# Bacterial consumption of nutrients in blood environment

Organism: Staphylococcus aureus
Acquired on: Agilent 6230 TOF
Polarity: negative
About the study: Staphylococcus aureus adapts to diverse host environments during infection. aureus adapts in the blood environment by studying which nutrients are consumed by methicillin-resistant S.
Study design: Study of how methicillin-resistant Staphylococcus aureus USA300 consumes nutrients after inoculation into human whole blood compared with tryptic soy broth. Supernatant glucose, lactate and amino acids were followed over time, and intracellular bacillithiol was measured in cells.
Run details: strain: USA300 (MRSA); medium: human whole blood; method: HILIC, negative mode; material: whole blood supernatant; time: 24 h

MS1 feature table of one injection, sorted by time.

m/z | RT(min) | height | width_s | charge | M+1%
651.870 | 6.28 | 9.3e3 | 100 | - | -
1017.816 | 6.28 | 8.2e3 | 90 | - | -
983.821 | 6.28 | 7.5e3 | 41 | - | -
677.879 | 6.28 | 6.4e3 | 97 | - | -
787.845 | 6.29 | 9.0e3 | 99 | - | -
813.854 | 6.31 | 8.0e3 | 42 | - | -
617.876 | 6.31 | 7.8e3 | 98 | - | -
813.469 | 6.33 | 2.8e4 | 61 | 1 | 58
578.868 | 6.33 | 1.5e4 | 118 | - | -
646.855 | 6.33 | 1.4e4 | 140 | - | -
940.632 | 6.33 | 1.2e4 | 63 | 1 | 48
957.815 | 6.33 | 1.0e4 | 45 | - | -
923.820 | 6.33 | 9.9e3 | 41 | 1 | 50
889.826 | 6.33 | 9.9e3 | 99 | - | -
855.832 | 6.33 | 9.6e3 | 49 | - | -
317.950 | 6.33 | 9.3e3 | 122 | - | -
991.807 | 6.33 | 9.1e3 | 49 | - | -
1059.794 | 6.33 | 8.3e3 | 45 | - | -
915.834 | 6.33 | 7.7e3 | 90 | - | -
847.847 | 6.34 | 7.6e3 | 48 | - | -
111.858 | 6.34 | 7.2e3 | 8 | - | -
1021.649 | 6.36 | 9.4e3 | 13 | - | -
971.324 | 6.39 | 6.3e3 | 48 | 2 | 79
1106.791 | 6.43 | 1.2e4 | 52 | - | -
1140.781 | 6.43 | 9.5e3 | 38 | 1 | 40
931.811 | 6.44 | 6.2e3 | 31 | - | -
834.843 | 6.46 | 1.7e4 | 53 | - | -
902.831 | 6.46 | 1.4e4 | 53 | 1 | 26
698.869 | 6.49 | 2.1e4 | 57 | 1 | 23
766.856 | 6.49 | 1.9e4 | 53 | 1 | 29
630.882 | 6.49 | 1.6e4 | 59 | - | -
800.843 | 6.49 | 1.3e4 | 25 | 1 | 28
868.831 | 6.49 | 1.2e4 | 24 | 1 | 34
1072.794 | 6.49 | 1.0e4 | 23 | 1 | 43
1135.775 | 6.49 | 6.2e3 | 39 | - | -
863.822 | 6.49 | 5.9e3 | 28 | - | -
970.818 | 6.51 | 1.4e4 | 57 | - | -
1038.803 | 6.51 | 1.2e4 | 50 | - | -
936.819 | 6.51 | 1.1e4 | 24 | 1 | 40
1004.806 | 6.51 | 9.2e3 | 40 | - | -
965.805 | 6.51 | 6.6e3 | 29 | - | -
1067.783 | 6.53 | 6.3e3 | 32 | 1 | 69
664.868 | 6.54 | 1.4e4 | 25 | 1 | 26
1148.771 | 6.54 | 1.2e4 | 29 | - | -
876.819 | 6.56 | 2.5e4 | 27 | - | -
732.856 | 6.56 | 1.4e4 | 25 | - | -
1114.771 | 6.56 | 7.7e3 | 27 | - | -
1182.762 | 6.56 | 7.6e3 | 24 | - | -
1012.795 | 6.58 | 1.5e4 | 28 | 1 | 38
1122.765 | 6.58 | 8.6e3 | 46 | - | -
643.414 | 6.58 | 8.1e3 | 111 | - | -
815.477 | 6.58 | 6.6e3 | 59 | - | -
944.807 | 6.59 | 1.9e4 | 26 | 1 | 33
1080.783 | 6.59 | 1.3e4 | 32 | - | -
986.788 | 6.59 | 1.0e4 | 35 | - | -
1046.787 | 6.59 | 8.4e3 | 21 | - | -
673.863 | 6.61 | 9.7e3 | 35 | - | -
1190.754 | 6.61 | 8.8e3 | 48 | 1 | 52
978.797 | 6.61 | 8.2e3 | 21 | - | -
910.812 | 6.61 | 8.0e3 | 19 | 1 | 47
877.825 | 6.61 | 7.6e3 | 27 | 1 | 51
594.843 | 6.63 | 8.2e3 | 55 | - | -
111.852 | 6.63 | 7.5e3 | 12 | - | -
850.817 | 6.64 | 1.2e4 | 71 | - | -
842.808 | 6.64 | 1.1e4 | 46 | - | -
774.835 | 6.64 | 1.0e4 | 26 | - | -
1054.777 | 6.64 | 8.7e3 | 30 | 1 | 59
1156.751 | 6.64 | 6.7e3 | 26 | - | -
596.880 | 6.64 | 6.7e3 | 22 | - | -
1088.765 | 6.64 | 6.6e3 | 29 | - | -
918.804 | 6.66 | 1.1e4 | 46 | 1 | 43
1164.741 | 6.66 | 1.1e4 | 26 | 1 | 46
1020.779 | 6.66 | 8.0e3 | 28 | - | -
952.791 | 6.66 | 7.7e3 | 31 | 1 | 51
714.843 | 6.68 | 1.4e4 | 137 | 1 | 30
706.848 | 6.69 | 1.2e4 | 23 | - | -
674.858 | 6.69 | 7.0e3 | 35 | - | -
782.829 | 6.71 | 1.3e4 | 91 | 1 | 36
638.862 | 6.71 | 9.2e3 | 20 | - | -
1130.741 | 6.71 | 6.5e3 | 30 | - | -
1028.768 | 6.73 | 1.2e4 | 30 | 1 | 40
816.816 | 6.73 | 9.6e3 | 24 | 1 | 43
1062.756 | 6.73 | 7.0e3 | 26 | - | -
538.883 | 6.73 | 6.5e3 | 55 | - | -
105.960 | 6.73 | 6.3e3 | 115 | - | -
526.858 | 6.76 | 5.8e3 | 33 | - | -
892.793 | 6.78 | 2.0e4 | 37 | 1 | 29
1096.755 | 6.78 | 1.1e4 | 30 | - | -
934.776 | 6.78 | 8.3e3 | 44 | - | -
824.806 | 6.79 | 2.7e4 | 45 | - | -
960.780 | 6.79 | 1.5e4 | 36 | - | -
994.768 | 6.79 | 6.7e3 | 28 | - | -
470.896 | 6.79 | 6.2e3 | 52 | - | -
748.825 | 6.81 | 9.4e3 | 42 | - | -
1021.627 | 6.81 | 9.3e3 | 14 | - | -
884.802 | 6.81 | 8.6e3 | 29 | - | -
1070.750 | 6.81 | 7.6e3 | 34 | 1 | 57
1120.715 | 6.81 | 7.5e3 | 51 | - | -
690.843 | 6.81 | 7.1e3 | 9 | - | -
1138.739 | 6.81 | 6.8e3 | 35 | - | -
1172.722 | 6.81 | 6.3e3 | 29 | - | -
1023.761 | 6.81 | 6.0e3 | 20 | - | -
730.815 | 6.83 | 1.2e4 | 54 | - | -
680.841 | 6.83 | 1.0e4 | 38 | - | -
858.794 | 6.83 | 8.8e3 | 27 | 1 | 49
1002.762 | 6.83 | 8.1e3 | 38 | 1 | 52
926.765 | 6.84 | 7.5e3 | 58 | - | -
1180.723 | 6.84 | 7.3e3 | 35 | - | -
638.853 | 6.86 | 8.0e3 | 10 | - | -
774.812 | 6.86 | 7.8e3 | 16 | - | -
1104.740 | 6.86 | 7.2e3 | 42 | - | -
866.789 | 6.88 | 1.0e4 | 46 | 1 | 44
976.754 | 6.91 | 1.3e4 | 43 | - | -
706.831 | 6.91 | 8.4e3 | 9 | - | -
825.810 | 6.91 | 7.7e3 | 40 | 1 | 68
968.762 | 6.91 | 6.6e3 | 41 | - | -
798.802 | 6.93 | 1.2e4 | 48 | - | -
622.846 | 6.93 | 8.9e3 | 41 | - | -
402.909 | 6.93 | 6.7e3 | 53 | - | -
757.823 | 6.94 | 8.0e3 | 46 | - | -
832.790 | 6.94 | 7.6e3 | 19 | - | -
638.843 | 6.94 | 7.3e3 | 9 | - | -
900.776 | 6.94 | 7.1e3 | 39 | 1 | 59
198.012 | 6.94 | 5.9e3 | 31 | - | -
908.767 | 6.96 | 1.8e4 | 43 | - | -
1044.743 | 6.96 | 1.1e4 | 42 | - | -
1112.729 | 6.98 | 8.1e3 | 45 | - | -
689.836 | 6.99 | 8.6e3 | 47 | - | -
1010.738 | 6.99 | 6.9e3 | 34 | 1 | 65
816.801 | 6.99 | 5.8e3 | 25 | - | -
840.780 | 7.01 | 2.3e4 | 44 | - | -
662.829 | 7.01 | 1.1e4 | 53 | - | -
764.801 | 7.01 | 8.5e3 | 38 | 1 | 52
568.361 | 7.01 | 8.3e3 | 16 | - | -
690.831 | 7.01 | 8.3e3 | 36 | - | -
994.740 | 7.01 | 6.2e3 | 28 | - | -
977.756 | 7.01 | 6.2e3 | 42 | - | -
696.814 | 7.06 | 8.8e3 | 36 | - | -
1128.704 | 7.06 | 7.4e3 | 42 | 1 | 71
1018.738 | 7.06 | 7.3e3 | 44 | - | -
1078.733 | 7.06 | 5.8e3 | 26 | - | -
638.833 | 7.09 | 7.8e3 | 9 | - | -
1196.689 | 7.09 | 6.6e3 | 40 | - | -
814.776 | 7.11 | 8.8e3 | 52 | - | -
134.864 | 7.11 | 6.7e3 | 41 | - | -
182.986 | 7.11 | 6.2e3 | 39 | - | -
806.781 | 7.13 | 7.9e3 | 19 | - | -
916.750 | 7.13 | 5.8e3 | 27 | - | -
772.792 | 7.14 | 2.7e4 | 49 | - | -
909.771 | 7.14 | 6.3e3 | 41 | - | -
942.751 | 7.14 | 5.9e3 | 31 | - | -
1094.697 | 7.16 | 6.6e3 | 35 | - | -
136.985 | 7.19 | 8.1e3 | 23 | - | -
722.805 | 7.19 | 7.8e3 | 11 | - | -
882.765 | 7.19 | 7.7e3 | 45 | - | -
676.306 | 7.19 | 6.5e3 | 15 | - | -
218.934 | 7.21 | 2.0e4 | 43 | - | -
738.794 | 7.21 | 7.7e3 | 29 | - | -
140.984 | 7.21 | 5.8e3 | 42 | - | -
874.762 | 7.23 | 8.6e3 | 35 | - | -
841.784 | 7.23 | 7.1e3 | 44 | - | -
992.729 | 7.24 | 1.2e4 | 38 | 1 | 43
608.317 | 7.24 | 1.1e4 | 15 | - | -
950.751 | 7.24 | 7.2e3 | 48 | - | -
220.936 | 7.24 | 5.8e3 | 7 | - | -
301.000 | 7.26 | 3.1e4 | 38 | 1 | 22
540.329 | 7.26 | 2.1e4 | 14 | 1 | 30
339.230 | 7.26 | 1.6e4 | 48 | 1 | 27
924.741 | 7.26 | 1.3e4 | 47 | - | -
621.850 | 7.26 | 6.7e3 | 49 | - | -
216.933 | 7.28 | 2.9e4 | 37 | 1 | 10
1060.716 | 7.28 | 8.9e3 | 44 | - | -
774.795 | 7.28 | 8.3e3 | 29 | - | -
958.727 | 7.28 | 6.1e3 | 21 | - | -
265.939 | 7.28 | 6.0e3 | 45 | - | -
704.805 | 7.29 | 3.1e4 | 155 | 1 | 24
773.797 | 7.29 | 8.8e3 | 39 | - | -
1024.696 | 7.29 | 6.5e3 | 15 | - | -
316.011 | 7.31 | 7.3e3 | 14 | - | -
1038.005 | 7.33 | 8.1e3 | 41 | - | -
1076.686 | 7.33 | 8.1e3 | 148 | - | -
180.051 | 7.34 | 2.6e4 | 11 | - | -
1144.673 | 7.34 | 7.6e3 | 42 | 1 | 59
334.921 | 7.34 | 6.1e3 | 75 | - | -
1008.701 | 7.36 | 1.0e4 | 140 | - | -
925.745 | 7.36 | 6.5e3 | 38 | - | -
198.012 | 7.36 | 6.2e3 | 7 | - | -
170.943 | 7.38 | 6.3e3 | 58 | - | -
266.933 | 7.39 | 8.7e3 | 70 | - | -
670.803 | 7.39 | 7.3e3 | 13 | - | -
712.784 | 7.39 | 6.5e3 | 43 | - | -
857.755 | 7.41 | 7.4e3 | 143 | - | -
780.773 | 7.41 | 7.1e3 | 30 | - | -
898.734 | 7.41 | 7.1e3 | 37 | - | -
140.987 | 7.43 | 6.2e3 | 10 | - | -
1026.689 | 7.46 | 6.2e3 | 9 | - | -
864.725 | 7.48 | 6.6e3 | 59 | 1 | 63
1038.018 | 7.49 | 7.4e3 | 10 | - | -
418.882 | 7.51 | 8.4e3 | 199 | - | -
1160.648 | 7.51 | 7.6e3 | 133 | - | -
941.707 | 7.51 | 5.8e3 | 39 | - | -
890.720 | 7.53 | 7.8e3 | 13 | 1 | 42
652.792 | 7.58 | 3.3e4 | 95 | - | -
872.728 | 7.58 | 2.0e4 | 100 | - | -
350.894 | 7.58 | 8.8e3 | 103 | - | -
838.712 | 7.58 | 8.7e3 | 37 | - | -
584.804 | 7.59 | 2.7e4 | 79 | - | -
880.705 | 7.59 | 6.2e3 | 76 | - | -
736.753 | 7.63 | 2.6e4 | 77 | - | -
791.488 | 7.63 | 1.4e4 | 17 | 1 | 47
974.677 | 7.63 | 9.0e3 | 55 | - | -
282.906 | 7.63 | 8.4e3 | 90 | - | -
889.705 | 7.64 | 7.4e3 | 66 | - | -
653.797 | 7.64 | 6.7e3 | 80 | - | -
1126.634 | 7.64 | 6.0e3 | 73 | - | -
804.740 | 7.66 | 2.5e4 | 88 | - | -
738.762 | 7.68 | 1.2e4 | 71 | - | -
434.855 | 7.68 | 9.3e3 | 74 | - | -
922.680 | 7.68 | 6.3e3 | 60 | - | -
931.686 | 7.68 | 5.9e3 | 36 | - | -
948.691 | 7.68 | 5.8e3 | 50 | - | -
888.702 | 7.69 | 1.8e4 | 67 | - | -
920.658 | 7.69 | 7.1e3 | 49 | - | -
839.731 | 7.69 | 6.3e3 | 72 | - | -
516.817 | 7.71 | 2.3e4 | 68 | - | -
518.816 | 7.71 | 9.1e3 | 62 | - | -
616.754 | 7.71 | 6.8e3 | 46 | - | -
1037.996 | 7.71 | 6.7e3 | 8 | - | -
684.741 | 7.73 | 1.2e4 | 53 | - | -
1040.652 | 7.73 | 1.0e4 | 64 | - | -
532.792 | 7.73 | 9.4e3 | 47 | - | -
988.643 | 7.73 | 7.5e3 | 49 | - | -
1056.630 | 7.73 | 7.3e3 | 58 | 1 | 52
702.752 | 7.73 | 6.2e3 | 45 | - | -
862.701 | 7.73 | 6.1e3 | 72 | 1 | 58
364.868 | 7.74 | 2.8e4 | 66 | - | -
448.830 | 7.74 | 1.6e4 | 56 | - | -
602.782 | 7.76 | 8.0e3 | 62 | - | -
1038.012 | 7.76 | 6.8e3 | 12 | - | -
668.766 | 7.78 | 2.3e4 | 66 | - | -
600.779 | 7.78 | 1.7e4 | 59 | - | -
1021.642 | 7.78 | 9.6e3 | 16 | - | -
806.748 | 7.79 | 1.2e4 | 86 | - | -
586.805 | 7.79 | 1.1e4 | 75 | - | -
502.843 | 7.79 | 1.0e4 | 92 | - | -
1142.614 | 7.79 | 6.4e3 | 52 | - | -
836.690 | 7.81 | 1.1e4 | 50 | 1 | 35
822.730 | 7.81 | 1.1e4 | 65 | 1 | 45
1124.618 | 7.81 | 7.2e3 | 60 | - | -
812.718 | 7.81 | 6.2e3 | 45 | - | -
1192.606 | 7.81 | 6.0e3 | 74 | - | -
212.920 | 7.83 | 2.7e4 | 70 | - | -
904.677 | 7.83 | 1.2e4 | 53 | 1 | 41
1024.676 | 7.83 | 1.2e4 | 107 | - | -
768.706 | 7.83 | 7.6e3 | 45 | - | -
752.728 | 7.84 | 1.7e4 | 53 | - | -
972.664 | 7.86 | 1.1e4 | 61 | 1 | 50
1108.640 | 7.86 | 8.5e3 | 78 | - | -
1058.647 | 7.86 | 7.2e3 | 67 | - | -
450.830 | 7.86 | 6.5e3 | 52 | - | -
722.781 | 7.88 | 1.1e4 | 85 | - | -
890.714 | 7.88 | 1.0e4 | 77 | - | -
686.765 | 7.88 | 6.8e3 | 39 | - | -
670.776 | 7.89 | 9.8e3 | 56 | - | -
366.868 | 7.89 | 7.6e3 | 61 | - | -
820.715 | 7.91 | 2.1e4 | 60 | 1 | 32
906.696 | 7.91 | 9.1e3 | 66 | - | -
770.735 | 7.91 | 7.6e3 | 50 | - | -
380.843 | 7.91 | 7.3e3 | 52 | - | -
930.689 | 7.91 | 6.5e3 | 79 | - | -
854.698 | 7.91 | 6.0e3 | 54 | - | -
296.881 | 7.93 | 1.4e4 | 56 | - | -
754.747 | 7.94 | 9.0e3 | 52 | - | -
111.865 | 7.94 | 6.6e3 | 11 | - | -
728.759 | 7.96 | 7.9e3 | 51 | - | -
990.661 | 7.96 | 6.2e3 | 42 | - | -
214.919 | 7.96 | 5.9e3 | 46 | - | -
737.757 | 7.98 | 8.3e3 | 66 | - | -
956.689 | 7.99 | 1.5e4 | 81 | - | -
198.945 | 8.01 | 1.0e4 | 72 | - | -
874.736 | 8.03 | 9.5e3 | 113 | - | -
805.744 | 8.03 | 7.8e3 | 84 | - | -
914.711 | 8.04 | 7.3e3 | 107 | - | -
1176.626 | 8.08 | 7.1e3 | 93 | - | -
140.984 | 8.08 | 6.1e3 | 29 | - | -
957.692 | 8.09 | 7.1e3 | 66 | - | -
197.954 | 8.09 | 6.8e3 | 53 | - | -
1021.640 | 8.11 | 9.4e3 | 7 | 1 | 74
266.933 | 8.11 | 8.2e3 | 27 | - | -
1038.008 | 8.11 | 7.9e3 | 14 | - | -
710.754 | 8.11 | 6.3e3 | 102 | - | -
1092.663 | 8.13 | 8.2e3 | 116 | - | -
958.699 | 8.13 | 8.2e3 | 89 | - | -
873.731 | 8.13 | 7.1e3 | 112 | - | -
568.831 | 8.14 | 3.2e4 | 181 | - | -
720.779 | 8.14 | 2.9e4 | 115 | - | -
654.795 | 8.14 | 1.2e4 | 76 | - | -
1042.664 | 8.14 | 7.7e3 | 63 | - | -
1110.651 | 8.14 | 6.5e3 | 87 | - | -
941.703 | 8.14 | 6.5e3 | 25 | - | -
570.831 | 8.16 | 9.9e3 | 180 | - | -
1025.678 | 8.19 | 6.2e3 | 95 | - | -
721.783 | 8.21 | 8.6e3 | 130 | - | -
1037.994 | 8.21 | 7.3e3 | 12 | - | -
794.716 | 8.21 | 6.2e3 | 59 | - | -
642.769 | 8.21 | 5.8e3 | 93 | - | -
686.774 | 8.23 | 7.6e3 | 41 | - | -
846.728 | 8.24 | 7.3e3 | 134 | - | -
940.706 | 8.28 | 1.6e4 | 75 | - | -
796.744 | 8.29 | 7.5e3 | 85 | - | -
1021.647 | 8.33 | 1.1e4 | 13 | - | -
266.932 | 8.34 | 6.3e3 | 11 | - | -
86.985 | 8.34 | 6.2e3 | 9 | - | -
942.715 | 8.36 | 9.5e3 | 95 | - | -
824.792 | 8.36 | 6.1e3 | 20 | - | -
754.759 | 8.38 | 7.3e3 | 16 | - | -
856.753 | 8.39 | 2.1e4 | 146 | - | -
940.696 | 8.39 | 1.7e4 | 50 | - | -
712.781 | 8.39 | 7.1e3 | 65 | - | -
1017.659 | 8.41 | 3.1e4 | 20 | 1 | 67
939.636 | 8.41 | 1.8e4 | 35 | - | -
974.691 | 8.41 | 7.9e3 | 32 | 1 | 59
898.737 | 8.41 | 7.3e3 | 81 | - | -
864.729 | 8.41 | 7.2e3 | 43 | - | -
486.869 | 8.43 | 7.7e3 | 176 | - | -
90.125 | 8.43 | 6.6e3 | 15 | - | -
941.668 | 8.44 | 8.6e3 | 19 | - | -
136.985 | 8.44 | 6.6e3 | 14 | - | -
1021.610 | 8.46 | 1.0e4 | 8 | - | -
788.766 | 8.48 | 2.5e4 | 143 | 1 | 30
1119.701 | 8.48 | 6.3e3 | 172 | 1 | 87
1094.671 | 8.48 | 5.8e3 | 112 | - | -
747.787 | 8.51 | 6.2e3 | 70 | - | -
830.749 | 8.54 | 9.2e3 | 138 | - | -
140.987 | 8.54 | 7.2e3 | 26 | - | -
266.936 | 8.58 | 7.2e3 | 6 | - | -
638.820 | 8.61 | 1.0e4 | 153 | - | -
926.744 | 8.61 | 6.4e3 | 77 | - | -
706.806 | 8.63 | 9.2e3 | 104 | - | -
848.751 | 8.64 | 6.8e3 | 70 | - | -
941.692 | 8.64 | 6.6e3 | 22 | - | -
1021.638 | 8.66 | 9.9e3 | 11 | - | -
670.800 | 8.66 | 6.7e3 | 37 | - | -
198.014 | 8.66 | 6.1e3 | 52 | - | -
1037.995 | 8.67 | 7.7e3 | 24 | - | -
402.911 | 8.67 | 6.0e3 | 91 | - | -
754.766 | 8.69 | 6.1e3 | 52 | - | -
780.764 | 8.74 | 7.2e3 | 105 | - | -
1144.673 | 8.74 | 6.9e3 | 57 | - | -
254.905 | 8.74 | 6.1e3 | 9 | - | -
554.857 | 8.77 | 8.6e3 | 105 | - | -
654.812 | 8.77 | 7.5e3 | 34 | - | -
636.818 | 8.79 | 3.2e4 | 155 | 1 | 20
773.796 | 8.79 | 6.7e3 | 69 | - | -
790.770 | 8.81 | 1.0e4 | 148 | - | -
1060.708 | 8.81 | 7.6e3 | 62 | - | -
1044.730 | 8.81 | 5.8e3 | 39 | - | -
266.933 | 8.82 | 8.5e3 | 24 | - | -
882.760 | 8.82 | 6.8e3 | 81 | - | -
858.755 | 8.84 | 8.0e3 | 114 | - | -
932.711 | 8.84 | 6.0e3 | 117 | - | -
485.877 | 8.86 | 6.0e3 | 88 | - | -
908.765 | 8.87 | 1.3e4 | 62 | 1 | 35
688.831 | 8.92 | 2.7e4 | 63 | - | -
622.844 | 8.92 | 7.8e3 | 72 | - | -
916.735 | 8.92 | 6.0e3 | 72 | - | -
604.870 | 8.94 | 2.4e4 | 53 | - | -
662.828 | 8.94 | 9.9e3 | 61 | - | -
814.774 | 8.96 | 9.6e3 | 68 | - | -
840.779 | 8.97 | 1.8e4 | 77 | 1 | 32
976.748 | 8.97 | 8.6e3 | 63 | - | -
848.746 | 8.97 | 6.2e3 | 7 | - | -
798.797 | 8.99 | 7.7e3 | 52 | - | -
764.786 | 8.99 | 7.1e3 | 73 | - | -
1120.700 | 8.99 | 6.5e3 | 59 | - | -
452.921 | 9.01 | 1.8e4 | 48 | - | -
740.842 | 9.01 | 1.0e4 | 45 | - | -
950.742 | 9.01 | 6.0e3 | 30 | - | -
588.895 | 9.02 | 9.4e3 | 39 | - | -
334.922 | 9.02 | 6.9e3 | 80 | - | -
690.830 | 9.02 | 6.0e3 | 68 | - | -
824.803 | 9.04 | 1.3e4 | 53 | - | -
181.978 | 9.04 | 9.6e3 | 10 | - | -
738.789 | 9.04 | 6.6e3 | 14 | - | -
756.818 | 9.06 | 2.1e4 | 59 | - | -
762.764 | 9.06 | 8.8e3 | 168 | - | -
792.850 | 9.06 | 6.1e3 | 46 | - | -
672.857 | 9.07 | 1.6e4 | 54 | - | -
832.767 | 9.07 | 6.2e3 | 64 | - | -
714.836 | 9.07 | 6.0e3 | 44 | - | -
610.817 | 9.09 | 9.5e3 | 67 | - | -
266.932 | 9.09 | 6.8e3 | 5 | - | -
808.825 | 9.09 | 6.6e3 | 44 | - | -
553.864 | 9.09 | 6.5e3 | 80 | - | -
942.728 | 9.09 | 6.4e3 | 41 | - | -
621.850 | 9.09 | 6.4e3 | 72 | - | -
333.930 | 9.09 | 6.1e3 | 34 | - | -
730.814 | 9.11 | 9.5e3 | 58 | - | -
390.880 | 9.11 | 8.0e3 | 58 | - | -
689.833 | 9.11 | 6.2e3 | 57 | - | -
